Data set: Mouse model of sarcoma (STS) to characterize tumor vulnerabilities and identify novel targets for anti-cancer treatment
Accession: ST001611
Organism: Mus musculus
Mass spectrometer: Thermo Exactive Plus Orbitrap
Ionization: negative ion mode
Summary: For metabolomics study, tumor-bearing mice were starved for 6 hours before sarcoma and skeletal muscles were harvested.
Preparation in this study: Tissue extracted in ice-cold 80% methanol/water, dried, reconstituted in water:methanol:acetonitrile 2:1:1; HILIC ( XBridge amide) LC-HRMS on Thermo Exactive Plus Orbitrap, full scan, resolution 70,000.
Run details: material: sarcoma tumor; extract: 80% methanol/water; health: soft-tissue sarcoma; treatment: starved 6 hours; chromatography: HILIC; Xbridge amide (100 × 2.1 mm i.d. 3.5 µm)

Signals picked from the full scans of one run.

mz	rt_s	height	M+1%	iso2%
356.159	401	1.7e4	-	-
302.052	401	1.7e4	-	-
333.122	401	1.6e4	-	-
738.348	401	1.4e4	-	-
125.900	401	1.4e4	-	-
814.564	401	1.2e4	-	-
206.155	401	1.2e4	-	-
913.668	401	1.1e4	-	-
430.123	401	1.0e4	-	-
315.097	401	1.0e4	-	-
143.108	402	9.5e4	-	-
219.175	402	8.4e4	15	-
317.148	402	7.2e4	17	-
199.170	402	5.9e4	-	-
241.217	402	3.7e4	-	-
235.109	402	3.5e4	-	-
183.041	402	3.2e4	-	-
151.026	402	2.9e4	-	-
243.049	402	2.7e4	-	-
260.077	402	2.4e4	-	-
963.686	402	2.2e4	-	-
164.002	402	1.9e4	-	-
251.104	402	1.7e4	-	-
828.614	402	1.5e4	70	-
778.565	402	1.4e4	-	-
325.185	402	1.2e4	-	-
306.058	402	1.1e4	-	-
290.161	402	1.1e4	-	-
878.597	402	1.1e4	-	-
260.104	402	9.5e3	-	-
130.082	403	2.8e5	-	-
287.052	403	9.8e4	11	-
130.079	403	8.5e4	-	-
197.097	403	6.3e4	19	-
130.070	403	5.9e4	-	-
130.102	403	5.5e4	-	-
889.670	403	5.4e4	-	-
245.066	403	5.2e4	-	-
416.022	403	4.1e4	-	-
306.084	403	2.6e4	-	-
262.049	403	2.3e4	-	-
190.051	403	2.3e4	-	-
304.080	403	2.2e4	-	-
296.082	403	1.9e4	-	-
794.555	403	1.8e4	-	-
137.024	403	1.6e4	-	-
301.021	403	1.6e4	-	-
383.071	403	1.5e4	-	-
207.077	403	1.4e4	-	-
171.066	403	1.4e4	-	-
110.025	403	1.3e4	-	-
183.103	403	1.2e4	-	-
939.682	403	1.2e4	-	-
876.603	403	1.2e4	-	-
181.037	403	1.1e4	-	-
864.656	403	1.1e4	-	-
130.080	404	1.0e5	-	-
544.317	404	3.2e4	35	-
224.165	404	2.7e4	-	-
113.061	404	2.4e4	-	-
248.057	404	1.8e4	-	-
169.087	404	1.3e4	-	-
396.139	404	1.2e4	-	-
320.077	404	1.2e4	-	-
173.093	404	1.0e4	-	-
315.068	404	9.4e3	-	-
198.075	406	2.4e4	-	-
283.069	406	2.4e4	-	-
202.128	406	2.0e4	-	-
887.654	406	1.7e4	-	-
964.688	406	1.5e4	-	-
193.100	406	1.1e4	-	-
283.164	407	1.5e5	13	-
170.080	407	7.0e4	-	-
228.064	407	5.7e4	-	-
270.096	407	5.2e4	9	-
257.028	407	4.6e4	-	-
175.016	407	3.6e4	-	-
278.115	407	3.5e4	-	-
214.987	407	3.1e4	-	-
890.673	407	2.4e4	-	-
299.138	407	2.4e4	-	-
309.047	407	2.2e4	-	-
132.868	407	2.2e4	-	-
863.655	407	2.1e4	-	-
378.242	407	2.1e4	-	-
279.233	407	1.9e4	-	-
359.150	407	1.7e4	-	-
336.148	407	1.5e4	-	-
154.975	407	1.3e4	-	-
261.055	407	1.2e4	-	-
292.078	407	1.2e4	-	-
144.111	407	1.1e4	-	-
227.067	407	1.0e4	-	-
305.232	407	1.0e4	-	-
294.094	407	9.8e3	-	-
357.090	408	7.8e4	15	-
138.023	408	7.7e4	-	-
139.001	408	7.1e4	-	-
123.902	408	4.0e4	-	-
